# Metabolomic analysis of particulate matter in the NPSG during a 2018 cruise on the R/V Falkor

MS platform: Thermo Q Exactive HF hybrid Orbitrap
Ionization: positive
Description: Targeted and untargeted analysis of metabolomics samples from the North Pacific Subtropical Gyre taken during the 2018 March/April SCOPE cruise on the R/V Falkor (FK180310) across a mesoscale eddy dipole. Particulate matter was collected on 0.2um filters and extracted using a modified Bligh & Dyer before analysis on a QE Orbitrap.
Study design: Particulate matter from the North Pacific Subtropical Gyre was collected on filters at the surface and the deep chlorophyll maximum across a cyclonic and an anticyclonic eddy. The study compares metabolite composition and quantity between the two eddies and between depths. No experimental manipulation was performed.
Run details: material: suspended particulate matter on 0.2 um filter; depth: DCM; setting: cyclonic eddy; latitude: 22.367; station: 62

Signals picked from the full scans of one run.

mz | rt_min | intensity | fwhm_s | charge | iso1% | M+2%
265.143 | 4.75 | 6.1e4 | 30 | - | - | -
167.118 | 4.75 | 5.9e4 | 14 | - | - | -
100.025 | 4.75 | 5.6e4 | 12 | - | - | -
313.143 | 4.75 | 5.4e4 | 19 | - | - | -
88.040 | 4.75 | 4.8e4 | 10 | - | - | -
182.104 | 4.76 | 2.1e5 | 21 | - | - | -
138.043 | 4.76 | 1.2e5 | 20 | - | - | -
196.108 | 4.76 | 1.1e5 | 30 | - | - | -
227.091 | 4.76 | 6.4e4 | 164 | - | - | -
359.206 | 4.76 | 5.2e4 | 15 | - | - | -
198.099 | 4.78 | 2.7e5 | 19 | - | - | -
204.079 | 4.78 | 8.5e4 | 19 | - | - | -
379.216 | 4.78 | 5.5e4 | 27 | - | - | -
200.128 | 4.78 | 5.2e4 | 21 | - | - | -
332.243 | 4.78 | 4.9e4 | 7 | - | - | -
126.092 | 4.78 | 4.9e4 | 20 | - | - | -
250.080 | 4.79 | 1.2e5 | 22 | - | - | -
248.186 | 4.81 | 5.2e4 | 13 | - | - | -
160.031 | 4.82 | 5.0e4 | 8 | - | - | -
323.187 | 4.82 | 4.8e4 | 9 | - | - | -
87.056 | 4.84 | 4.6e4 | 7 | - | - | -
455.189 | 4.86 | 1.3e5 | 14 | - | - | -
147.984 | 4.86 | 5.7e4 | 18 | - | - | -
116.079 | 4.86 | 5.0e4 | 5 | - | - | -
231.116 | 4.87 | 5.4e4 | 32 | - | - | -
243.159 | 4.87 | 5.3e4 | 28 | - | - | -
105.045 | 4.87 | 5.3e4 | 5 | - | - | -
99.056 | 4.89 | 2.7e5 | 21 | - | - | -
256.155 | 4.89 | 5.0e4 | 8 | - | - | -
345.191 | 4.92 | 5.0e4 | 10 | - | - | -
97.102 | 4.92 | 4.6e4 | 7 | - | - | -
187.144 | 4.93 | 6.4e4 | 158 | - | - | -
354.051 | 4.93 | 6.4e4 | 66 | - | - | -
140.107 | 4.93 | 5.5e4 | 16 | - | - | -
182.118 | 4.93 | 5.2e4 | 16 | - | - | -
110.105 | 4.93 | 5.0e4 | 12 | - | - | -
288.144 | 4.93 | 4.9e4 | 10 | - | - | -
151.123 | 4.95 | 1.5e5 | 302 | - | - | -
240.142 | 4.95 | 6.6e4 | 26 | - | - | -
478.301 | 4.95 | 5.7e4 | 15 | - | - | -
106.066 | 4.95 | 5.5e4 | 40 | - | - | -
151.148 | 4.96 | 9.6e4 | 234 | - | - | -
393.231 | 4.98 | 5.1e4 | 13 | - | - | -
394.208 | 4.99 | 7.7e4 | 49 | - | - | -
478.265 | 4.99 | 5.1e4 | 7 | - | - | -
410.275 | 5.01 | 6.2e4 | 10 | - | - | -
173.117 | 5.01 | 4.9e4 | 8 | - | - | -
114.055 | 5.02 | 5.7e4 | 42 | - | - | -
253.105 | 5.02 | 5.6e4 | 29 | - | - | -
90.055 | 5.04 | 6.4e4 | 33 | - | - | -
64.017 | 5.05 | 6.3e4 | 13 | - | - | -
321.210 | 5.05 | 6.0e4 | 18 | - | - | -
313.044 | 5.05 | 5.4e4 | 14 | - | - | -
339.142 | 5.05 | 5.3e4 | 12 | - | - | -
341.196 | 5.07 | 1.4e5 | 412 | - | - | -
203.092 | 5.07 | 8.0e4 | 157 | - | - | -
319.195 | 5.07 | 7.2e4 | 118 | - | - | -
430.244 | 5.07 | 6.4e4 | 5 | - | - | -
289.165 | 5.07 | 6.0e4 | 20 | - | - | -
206.139 | 5.08 | 3.0e5 | 22 | - | - | -
373.094 | 5.08 | 9.4e4 | 142 | - | - | -
357.152 | 5.08 | 6.3e4 | 21 | - | - | -
122.072 | 5.08 | 6.1e4 | 9 | - | - | -
248.186 | 5.08 | 5.6e4 | 11 | - | - | -
351.220 | 5.08 | 5.5e4 | 11 | - | - | -
418.280 | 5.10 | 5.8e4 | 13 | - | - | -
365.236 | 5.11 | 6.9e4 | 6 | - | - | -
353.236 | 5.11 | 4.8e4 | 5 | - | - | -
94.546 | 5.11 | 4.6e4 | 12 | - | - | -
219.170 | 5.13 | 2.8e5 | 14 | - | - | -
76.125 | 5.13 | 8.7e4 | 22 | - | - | -
406.207 | 5.13 | 7.4e4 | 15 | - | - | -
382.083 | 5.13 | 6.2e4 | 11 | - | - | -
231.116 | 5.13 | 5.3e4 | 17 | - | - | -
295.153 | 5.13 | 4.7e4 | 8 | - | - | -
466.301 | 5.14 | 7.5e4 | 11 | - | - | -
95.044 | 5.14 | 7.0e4 | 15 | - | - | -
78.083 | 5.14 | 6.6e4 | 15 | - | - | -
492.056 | 5.16 | 1.9e5 | 16 | - | - | -
179.024 | 5.16 | 1.5e5 | 17 | - | - | -
367.094 | 5.16 | 1.2e5 | 25 | - | - | -
463.140 | 5.16 | 8.6e4 | 15 | - | - | -
480.281 | 5.16 | 5.8e4 | 15 | - | - | -
284.149 | 5.16 | 5.8e4 | 30 | - | - | -
227.296 | 5.16 | 5.7e4 | 11 | - | - | -
166.046 | 5.16 | 5.6e4 | 18 | - | - | -
382.207 | 5.16 | 5.6e4 | 10 | - | - | -
232.165 | 5.16 | 5.0e4 | 8 | - | - | -
399.145 | 5.16 | 4.9e4 | 4 | - | - | -
101.071 | 5.16 | 4.8e4 | 5 | - | - | -
431.003 | 5.17 | 1.0e5 | 32 | - | - | -
476.285 | 5.17 | 6.8e4 | 20 | - | - | -
394.207 | 5.17 | 6.7e4 | 26 | - | - | -
214.108 | 5.17 | 5.4e4 | 11 | - | - | -
359.168 | 5.19 | 7.5e4 | 26 | - | - | -
213.066 | 5.19 | 6.5e4 | 9 | - | - | -
306.228 | 5.19 | 4.9e4 | 6 | - | - | -
157.170 | 5.19 | 4.3e4 | 6 | - | - | -
152.141 | 5.20 | 2.1e5 | 12 | - | - | -
87.056 | 5.20 | 4.7e4 | 7 | - | - | -
271.116 | 5.22 | 1.2e5 | 285 | - | - | -
206.035 | 5.22 | 5.8e4 | 9 | - | - | -
332.243 | 5.22 | 5.3e4 | 6 | - | - | -
89.108 | 5.22 | 5.2e4 | 8 | - | - | -
463.047 | 5.23 | 2.7e5 | 17 | - | - | -
75.905 | 5.23 | 1.5e5 | 16 | - | - | -
76.248 | 5.23 | 1.5e5 | 15 | - | - | -
414.989 | 5.23 | 8.2e4 | 30 | - | - | -
454.265 | 5.23 | 8.1e4 | 75 | - | - | -
163.116 | 5.23 | 6.9e4 | 20 | - | - | -
369.189 | 5.23 | 6.8e4 | 48 | - | - | -
371.114 | 5.23 | 6.6e4 | 11 | - | - | -
330.227 | 5.23 | 6.5e4 | 13 | - | - | -
218.103 | 5.23 | 6.4e4 | 6 | - | - | -
345.190 | 5.23 | 6.2e4 | 11 | - | - | -
336.165 | 5.23 | 5.6e4 | 9 | - | - | -
478.265 | 5.23 | 5.4e4 | 6 | - | - | -
313.143 | 5.23 | 5.1e4 | 7 | - | - | -
374.114 | 5.23 | 4.9e4 | 9 | - | - | -
465.045 | 5.25 | 9.7e4 | 19 | - | - | -
76.111 | 5.25 | 7.5e4 | 12 | - | - | -
196.064 | 5.25 | 6.7e4 | 10 | - | - | -
387.200 | 5.25 | 5.1e4 | 6 | - | - | -
232.191 | 5.25 | 4.9e4 | 6 | - | - | -
429.005 | 5.26 | 2.3e5 | 27 | - | - | -
237.181 | 5.26 | 9.2e4 | 10 | - | - | -
185.154 | 5.26 | 7.9e4 | 19 | - | - | -
385.184 | 5.26 | 7.2e4 | 31 | - | - | -
329.196 | 5.26 | 6.9e4 | 79 | - | - | -
452.286 | 5.31 | 6.0e4 | 7 | - | - | -
127.073 | 5.33 | 2.8e5 | 17 | - | - | -
91.030 | 5.33 | 1.2e5 | 461 | - | - | -
100.113 | 5.33 | 7.1e4 | 22 | - | - | -
251.985 | 5.33 | 5.1e4 | 13 | - | - | -
130.159 | 5.34 | 3.0e5 | 28 | - | - | -
256.080 | 5.34 | 2.5e5 | 21 | - | - | -
374.254 | 5.34 | 7.3e4 | 21 | - | - | -
147.080 | 5.34 | 6.2e4 | 17 | - | - | -
96.089 | 5.34 | 5.7e4 | 22 | - | - | -
350.254 | 5.34 | 5.4e4 | 15 | - | - | -
184.097 | 5.34 | 5.3e4 | 6 | - | - | -
198.113 | 5.36 | 5.7e4 | 22 | - | - | -
476.285 | 5.36 | 5.2e4 | 6 | - | - | -
446.275 | 5.36 | 5.2e4 | 7 | - | - | -
187.144 | 5.36 | 4.9e4 | 5 | - | - | -
95.025 | 5.37 | 1.7e5 | 488 | - | - | -
109.076 | 5.37 | 8.0e4 | 15 | - | - | -
466.301 | 5.37 | 5.1e4 | 5 | - | - | -
339.180 | 5.37 | 4.7e4 | 8 | - | - | -
134.033 | 5.39 | 1.2e5 | 17 | - | - | -
367.029 | 5.39 | 8.0e4 | 14 | - | - | -
173.081 | 5.39 | 6.4e4 | 8 | - | - | -
122.072 | 5.39 | 5.6e4 | 11 | - | - | -
160.097 | 5.40 | 2.3e5 | 20 | - | - | -
173.117 | 5.40 | 7.4e4 | 9 | - | - | -
140.107 | 5.40 | 4.5e4 | 6 | - | - | -
223.095 | 5.42 | 7.8e4 | 10 | - | - | -
406.280 | 5.42 | 6.4e4 | 38 | - | - | -
369.189 | 5.42 | 5.9e4 | 7 | - | - | -
189.123 | 5.43 | 1.1e5 | 24 | - | - | -
363.220 | 5.43 | 6.2e4 | 11 | - | - | -
152.082 | 5.43 | 5.9e4 | 19 | - | - | -
253.180 | 5.45 | 9.8e4 | 315 | - | - | -
99.025 | 5.45 | 8.7e4 | 11 | - | - | -
336.326 | 5.45 | 6.8e4 | 22 | - | - | -
462.270 | 5.45 | 6.7e4 | 48 | - | - | -
202.108 | 5.45 | 6.5e4 | 23 | - | - | -
359.206 | 5.45 | 6.4e4 | 10 | - | - | -
308.170 | 5.46 | 2.5e5 | 315 | - | - | -
255.123 | 5.46 | 1.8e5 | 340 | - | - | -
177.127 | 5.46 | 1.4e5 | 34 | - | - | -
130.050 | 5.46 | 1.4e5 | 14 | - | - | -
232.118 | 5.46 | 8.6e4 | 196 | - | - | -
295.191 | 5.46 | 8.0e4 | 14 | - | - | -
306.227 | 5.46 | 5.4e4 | 14 | - | - | -
113.071 | 5.46 | 5.1e4 | 13 | - | - | -
165.128 | 5.48 | 1.0e5 | 270 | - | - | -
318.155 | 5.48 | 9.0e4 | 165 | - | - | -
307.194 | 5.48 | 8.8e4 | 20 | - | - | -
321.210 | 5.48 | 8.4e4 | 11 | - | - | -
85.065 | 5.48 | 8.2e4 | 24 | - | - | -
140.082 | 5.48 | 7.9e4 | 11 | - | - | -
127.112 | 5.48 | 7.2e4 | 23 | - | - | -
101.080 | 5.48 | 6.6e4 | 13 | - | - | -
119.069 | 5.48 | 5.9e4 | 11 | - | - | -
106.066 | 5.48 | 5.8e4 | 21 | - | - | -
115.123 | 5.48 | 5.0e4 | 9 | - | - | -
276.196 | 5.49 | 2.5e5 | 461 | - | - | -
260.149 | 5.49 | 2.1e5 | 30 | - | - | -
119.992 | 5.49 | 1.3e5 | 16 | - | - | -
100.937 | 5.49 | 7.7e4 | 7 | - | - | -
353.235 | 5.49 | 6.7e4 | 15 | - | - | -
232.191 | 5.49 | 6.3e4 | 7 | - | - | -
139.087 | 5.49 | 5.8e4 | 8 | - | - | -
327.180 | 5.51 | 1.1e5 | 75 | - | - | -
182.118 | 5.51 | 9.5e4 | 23 | - | - | -
153.127 | 5.51 | 8.7e4 | 19 | - | - | -
478.301 | 5.51 | 8.6e4 | 28 | - | - | -
327.142 | 5.51 | 8.0e4 | 214 | - | - | -
329.195 | 5.51 | 7.7e4 | 16 | - | - | -
466.265 | 5.51 | 6.9e4 | 37 | - | - | -
207.138 | 5.51 | 6.8e4 | 13 | - | - | -
382.207 | 5.51 | 6.4e4 | 12 | - | - | -
265.143 | 5.51 | 6.4e4 | 15 | - | - | -
222.149 | 5.51 | 5.3e4 | 18 | - | - | -
215.128 | 5.53 | 2.5e5 | 471 | - | - | -
241.144 | 5.53 | 2.1e5 | 484 | - | - | -
165.988 | 5.53 | 1.1e5 | 10 | - | - | -
315.180 | 5.53 | 1.0e5 | 205 | - | - | -
289.165 | 5.53 | 9.8e4 | 37 | - | - | -
266.223 | 5.53 | 9.0e4 | 41 | - | - | -
172.133 | 5.53 | 5.8e4 | 7 | - | - | -
172.097 | 5.54 | 1.0e5 | 17 | - | - | -
340.197 | 5.54 | 8.5e4 | 189 | - | - | -
285.030 | 5.56 | 8.9e4 | 214 | - | - | -
273.170 | 5.56 | 8.1e4 | 23 | - | - | -
325.164 | 5.56 | 7.5e4 | 280 | - | - | -
183.016 | 5.57 | 2.0e5 | 17 | - | - | -
273.133 | 5.57 | 1.4e5 | 13 | - | - | -
365.236 | 5.57 | 1.0e5 | 5 | - | - | -
93.041 | 5.57 | 8.4e4 | 58 | - | - | -
192.123 | 5.57 | 6.6e4 | 7 | - | - | -
424.254 | 5.59 | 1.2e5 | 95 | - | - | -
242.150 | 5.59 | 9.9e4 | 24 | - | - | -
231.123 | 5.59 | 9.0e4 | 25 | - | - | -
70.066 | 5.60 | 9.2e4 | 17 | - | - | -
313.996 | 5.60 | 8.0e4 | 213 | - | - | -
420.223 | 5.60 | 7.8e4 | 56 | - | - | -
231.116 | 5.60 | 7.4e4 | 14 | - | - | -
268.104 | 5.62 | 1.3e5 | 23 | - | - | -
157.170 | 5.62 | 9.5e4 | 21 | - | - | -
362.254 | 5.62 | 8.0e4 | 93 | - | - | -
118.181 | 5.63 | 2.1e5 | 5 | - | - | -
368.228 | 5.63 | 1.7e5 | 76 | - | - | -
350.181 | 5.63 | 1.3e5 | 93 | - | - | -
358.222 | 5.63 | 7.6e4 | 80 | - | - | -
387.200 | 5.63 | 6.3e4 | 9 | - | - | -
335.189 | 5.65 | 1.1e5 | 36 | - | - | -
396.223 | 5.65 | 1.1e5 | 221 | - | - | -
292.139 | 5.65 | 1.1e5 | 169 | - | - | -
426.270 | 5.65 | 1.1e5 | 12 | - | - | -
410.275 | 5.65 | 9.6e4 | 25 | - | - | -
317.159 | 5.65 | 8.7e4 | 26 | - | - | -
271.190 | 5.65 | 7.6e4 | 8 | - | - | -
492.281 | 5.65 | 7.6e4 | 6 | - | - | -
87.094 | 5.66 | 2.5e5 | 11 | - | - | -
352.197 | 5.66 | 2.0e5 | 343 | - | - | -
298.091 | 5.66 | 1.6e5 | 13 | - | - | -
64.017 | 5.66 | 1.1e5 | 12 | - | - | -
338.181 | 5.66 | 8.8e4 | 34 | - | - | -
299.185 | 5.66 | 7.6e4 | 296 | - | - | -
281.174 | 5.66 | 6.6e4 | 7 | - | - | -
329.158 | 5.68 | 1.8e5 | 65 | - | - | -
283.154 | 5.68 | 1.7e5 | 386 | - | - | -
494.296 | 5.68 | 1.0e5 | 58 | - | - | -
313.126 | 5.68 | 7.9e4 | 65 | - | - | -
227.296 | 5.69 | 1.4e5 | 12 | - | - | -
269.175 | 5.69 | 1.2e5 | 96 | - | - | -
120.087 | 5.69 | 1.2e5 | 17 | - | - | -
227.292 | 5.71 | 1.5e5 | 19 | - | - | -
118.037 | 5.71 | 1.2e5 | 12 | - | - | -
251.164 | 5.71 | 1.0e5 | 108 | - | - | -
362.181 | 5.71 | 8.4e4 | 90 | - | - | -
62.073 | 5.71 | 8.0e4 | 4 | - | - | -
117.993 | 5.72 | 2.3e5 | 5 | - | - | -
199.169 | 5.72 | 1.6e5 | 14 | - | - | -
228.160 | 5.72 | 1.5e5 | 51 | - | - | -
341.158 | 5.72 | 1.5e5 | 53 | - | - | -
376.197 | 5.72 | 1.2e5 | 75 | - | - | -
448.291 | 5.72 | 1.2e5 | 36 | - | - | -
290.086 | 5.72 | 1.2e5 | 24 | - | - | -
225.124 | 5.72 | 1.1e5 | 44 | - | - | -
446.275 | 5.72 | 1.0e5 | 14 | - | - | -
226.144 | 5.72 | 9.5e4 | 70 | - | - | -
283.282 | 5.72 | 8.7e4 | 25 | - | - | -
365.236 | 5.72 | 8.3e4 | 25 | - | - | -
118.020 | 5.74 | 2.2e5 | 13 | - | - | -
181.170 | 5.74 | 2.2e5 | 474 | - | - | -
118.018 | 5.74 | 1.8e5 | 7 | - | - | -
294.952 | 5.74 | 1.8e5 | 237 | - | - | -
121.094 | 5.74 | 1.7e5 | 20 | - | - | -
241.179 | 5.74 | 1.6e5 | 13 | - | - | -
432.259 | 5.74 | 1.1e5 | 41 | - | - | -
177.091 | 5.74 | 1.0e5 | 421 | - | - | -
464.286 | 5.74 | 1.0e5 | 123 | - | - | -
394.208 | 5.74 | 8.2e4 | 14 | - | - | -
220.118 | 5.74 | 6.9e4 | 9 | - | - | -
319.194 | 5.75 | 1.3e5 | 7 | - | - | -
406.280 | 5.75 | 9.1e4 | 16 | - | - | -
259.118 | 5.75 | 8.8e4 | 304 | - | - | -
281.138 | 5.75 | 8.4e4 | 74 | - | - | -
182.154 | 5.75 | 7.8e4 | 14 | - | - | -
193.123 | 5.77 | 2.4e5 | 341 | - | - | -
257.147 | 5.77 | 1.5e5 | 11 | - | - | -
313.164 | 5.77 | 1.4e5 | 297 | - | - | -
239.164 | 5.77 | 1.2e5 | 158 | - | - | -
83.050 | 5.77 | 1.0e5 | 160 | - | - | -
402.249 | 5.77 | 9.0e4 | 36 | - | - | -
207.102 | 5.77 | 9.0e4 | 124 | - | - | -
315.301 | 5.77 | 8.0e4 | 43 | - | - | -
295.191 | 5.77 | 7.9e4 | 35 | - | - | -
244.155 | 5.78 | 1.9e5 | 114 | - | - | -
360.202 | 5.78 | 1.6e5 | 36 | - | - | -
102.056 | 5.78 | 1.5e5 | 20 | - | - | -
434.239 | 5.78 | 1.4e5 | 33 | - | - | -
344.207 | 5.78 | 1.3e5 | 10 | - | - | -
196.133 | 5.78 | 1.2e5 | 65 | - | - | -
343.174 | 5.78 | 1.1e5 | 49 | - | - | -
225.149 | 5.78 | 1.1e5 | 462 | - | - | -
246.134 | 5.78 | 9.8e4 | 139 | - | - | -
259.154 | 5.78 | 9.3e4 | 21 | - | - | -
253.105 | 5.78 | 7.3e4 | 4 | - | - | -
235.913 | 5.80 | 2.6e5 | 70 | - | - | -
230.139 | 5.80 | 1.8e5 | 128 | - | - | -
364.197 | 5.80 | 1.5e5 | 454 | - | - | -
315.143 | 5.80 | 1.5e5 | 42 | - | - | -
310.186 | 5.80 | 1.3e5 | 90 | - | - | -
294.155 | 5.80 | 1.3e5 | 261 | - | - | -
285.132 | 5.80 | 1.2e5 | 283 | - | - | -
373.094 | 5.80 | 1.2e5 | 51 | - | - | -
399.200 | 5.80 | 1.0e5 | 158 | - | - | -
297.170 | 5.80 | 9.7e4 | 381 | - | - | -
216.123 | 5.80 | 9.2e4 | 116 | - | - | -
284.149 | 5.80 | 7.1e4 | 9 | - | - | -
345.191 | 5.80 | 6.7e4 | 11 | - | - | -
343.212 | 5.81 | 6.7e4 | 8 | - | - | -
229.144 | 5.82 | 2.2e5 | 140 | - | - | -
269.138 | 5.82 | 2.0e5 | 380 | - | - | -
306.155 | 5.82 | 1.4e5 | 271 | - | - | -
297.132 | 5.82 | 1.2e5 | 61 | - | - | -
275.149 | 5.82 | 1.2e5 | 24 | - | - | -
286.165 | 5.82 | 9.8e4 | 40 | - | - | -
153.127 | 5.82 | 8.0e4 | 144 | - | - | -
340.197 | 5.82 | 7.7e4 | 85 | - | - | -
301.165 | 5.84 | 1.7e5 | 35 | - | - | -
424.254 | 5.84 | 1.3e5 | 34 | - | - | -
448.254 | 5.84 | 1.1e5 | 99 | - | - | -
311.147 | 5.84 | 1.0e5 | 222 | - | - | -
335.189 | 5.84 | 9.7e4 | 11 | - | - | -
94.546 | 5.84 | 8.5e4 | 11 | - | - | -
192.102 | 5.84 | 8.3e4 | 114 | - | - | -
253.144 | 5.86 | 1.7e5 | 151 | - | - | -
150.091 | 5.86 | 1.2e5 | 75 | - | - | -
280.264 | 5.86 | 1.2e5 | 145 | - | - | -
198.149 | 5.86 | 8.9e4 | 109 | - | - | -
354.051 | 5.86 | 8.4e4 | 44 | - | - | -
231.117 | 5.86 | 8.4e4 | 12 | - | - | -
253.180 | 5.86 | 7.7e4 | 7 | - | - | -
369.189 | 5.86 | 7.4e4 | 14 | - | - | -
418.280 | 5.86 | 6.9e4 | 9 | - | - | -
332.243 | 5.86 | 6.6e4 | 12 | - | - | -
302.160 | 5.87 | 1.7e5 | 190 | - | - | -
151.087 | 5.87 | 1.6e5 | 113 | - | - | -
476.286 | 5.87 | 1.0e5 | 22 | - | - | -
225.208 | 5.87 | 9.8e4 | 115 | - | - | -
147.117 | 5.87 | 9.2e4 | 137 | - | - | -
374.253 | 5.87 | 8.7e4 | 6 | - | - | -
478.302 | 5.87 | 8.3e4 | 7 | - | - | -
331.175 | 5.87 | 8.1e4 | 327 | - | - | -
101.080 | 5.87 | 7.3e4 | 12 | - | - | -
359.168 | 5.87 | 7.2e4 | 14 | - | - | -
307.044 | 5.87 | 6.7e4 | 8 | - | - | -
278.211 | 5.87 | 6.4e4 | 5 | - | - | -
129.091 | 5.89 | 1.4e5 | 141 | - | - | -
390.212 | 5.89 | 1.1e5 | 75 | - | - | -
410.274 | 5.89 | 1.0e5 | 6 | - | - | -
209.043 | 5.89 | 9.6e4 | 7 | - | - | -
362.254 | 5.89 | 9.5e4 | 28 | - | - | -
163.076 | 5.89 | 9.2e4 | 137 | - | - | -
226.108 | 5.89 | 8.0e4 | 156 | - | - | -
244.118 | 5.89 | 7.8e4 | 65 | - | - | -
233.915 | 5.90 | 2.8e5 | 72 | - | - | -
257.138 | 5.90 | 1.8e5 | 458 | - | - | -
299.148 | 5.90 | 1.5e5 | 243 | - | - | -
258.134 | 5.90 | 1.4e5 | 131 | - | - | -
311.185 | 5.90 | 9.9e4 | 127 | - | - | -
274.274 | 5.90 | 9.0e4 | 275 | - | - | -
193.086 | 5.90 | 8.1e4 | 9 | - | - | -
385.222 | 5.90 | 7.7e4 | 14 | - | - | -
446.275 | 5.90 | 7.3e4 | 7 | - | - | -
363.221 | 5.90 | 7.2e4 | 26 | - | - | -
96.089 | 5.90 | 6.5e4 | 8 | - | - | -
397.184 | 5.90 | 5.4e4 | 6 | - | - | -
408.223 | 5.91 | 1.7e5 | 139 | - | - | -
338.181 | 5.91 | 8.3e4 | 29 | - | - | -
289.165 | 5.93 | 1.1e5 | 13 | - | - | -
245.139 | 5.93 | 1.1e5 | 126 | - | - | -
98.069 | 5.93 | 9.6e4 | 136 | - | - | -
313.126 | 5.93 | 9.2e4 | 41 | - | - | -
240.123 | 5.93 | 9.1e4 | 18 | - | - | -
186.039 | 5.93 | 9.0e4 | 26 | - | - | -
228.131 | 5.93 | 8.7e4 | 325 | - | - | -
257.101 | 5.93 | 8.4e4 | 5 | - | - | -
130.050 | 5.93 | 7.9e4 | 9 | - | - | -
140.079 | 5.93 | 7.7e4 | 11 | - | - | -
200.128 | 5.93 | 7.0e4 | 5 | - | - | -
288.144 | 5.93 | 6.9e4 | 12 | - | - | -
313.044 | 5.93 | 6.4e4 | 7 | - | - | -
240.143 | 5.93 | 5.8e4 | 6 | - | - | -
261.121 | 5.93 | 5.2e4 | 11 | - | - | -
